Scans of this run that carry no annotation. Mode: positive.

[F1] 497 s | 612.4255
117.093 1
175.137 1
179.071 1
267.157 1
269.143 1
315.103 1
317.177 1
561.251 1
609.349 1
609.417 3
609.859 1
609.922 1
610.348 1
610.419 1
610.918 1
612.424 100

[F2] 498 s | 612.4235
117.093 1
175.135 1
259.039 1
269.143 1
315.102 1
317.176 1
609.336 1
609.414 2
609.923 1
610.418 1
612.424 100

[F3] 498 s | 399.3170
137.060 12
149.063 5
156.138 6
163.078 5
337.110 6
397.306 8
399.316 100

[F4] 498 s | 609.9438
101.096 23
117.091 75
157.106 41
175.136 100
215.132 43
233.178 48
267.161 36
269.018 28
313.205 35
331.215 28
365.141 24
389.257 50
417.237 26
447.299 29
563.387 46
607.406 40
608.402 47

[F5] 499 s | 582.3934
267.161 9
283.273 6
496.843 6
532.350 8
532.852 10
533.377 4
579.310 7
579.359 7
579.398 8
580.375 5
582.395 100

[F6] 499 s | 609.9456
117.093 100
157.107 39
175.137 58
186.127 20
215.131 21
233.178 63
313.204 35
331.214 36
371.246 38
389.261 55
447.298 60
505.340 42
506.348 27
563.388 46
564.390 33
607.337 21
607.420 37
608.414 42

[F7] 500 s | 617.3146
179.070 12
259.038 14
269.140 32
275.032 11
315.102 35
331.094 7
389.176 13
455.996 7
475.996 7
478.000 8
540.013 20
561.249 9
613.431 22
613.928 84
614.432 50
614.934 8
615.448 18
617.316 100

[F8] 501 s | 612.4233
117.091 1
175.135 1
315.104 1
389.259 1
447.302 1
505.342 1
563.385 1
609.417 1
609.917 1
612.423 100

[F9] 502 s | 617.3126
167.071 8
179.071 5
259.039 10
269.139 14
275.033 6
315.100 19
317.176 6
389.174 14
477.994 5
540.011 17
543.246 7
558.021 7
613.428 22
613.927 100
614.432 36
614.927 6
615.444 15
617.315 52

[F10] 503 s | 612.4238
117.093 1
315.100 1
389.256 1
447.299 1
505.342 1
609.414 1
609.915 1
612.424 100

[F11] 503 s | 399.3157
137.060 14
163.080 4
337.112 7
397.301 6
399.314 100

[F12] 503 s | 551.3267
337.105 3
338.112 3
384.215 2
421.189 3
449.257 10
450.269 2
451.273 10
477.250 10
478.259 4
493.252 4
495.266 5
496.269 2
548.375 2
549.312 13
551.327 100

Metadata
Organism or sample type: Homo sapiens
Instrument: impact
Study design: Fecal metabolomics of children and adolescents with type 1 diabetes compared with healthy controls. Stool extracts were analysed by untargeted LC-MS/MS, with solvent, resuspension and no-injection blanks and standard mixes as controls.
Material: feces
Clinical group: type 1 diabetes
Extract: methanol-water (1:1)
Method: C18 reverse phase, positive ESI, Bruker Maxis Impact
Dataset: SEED Grants - - Fecal
MassIVE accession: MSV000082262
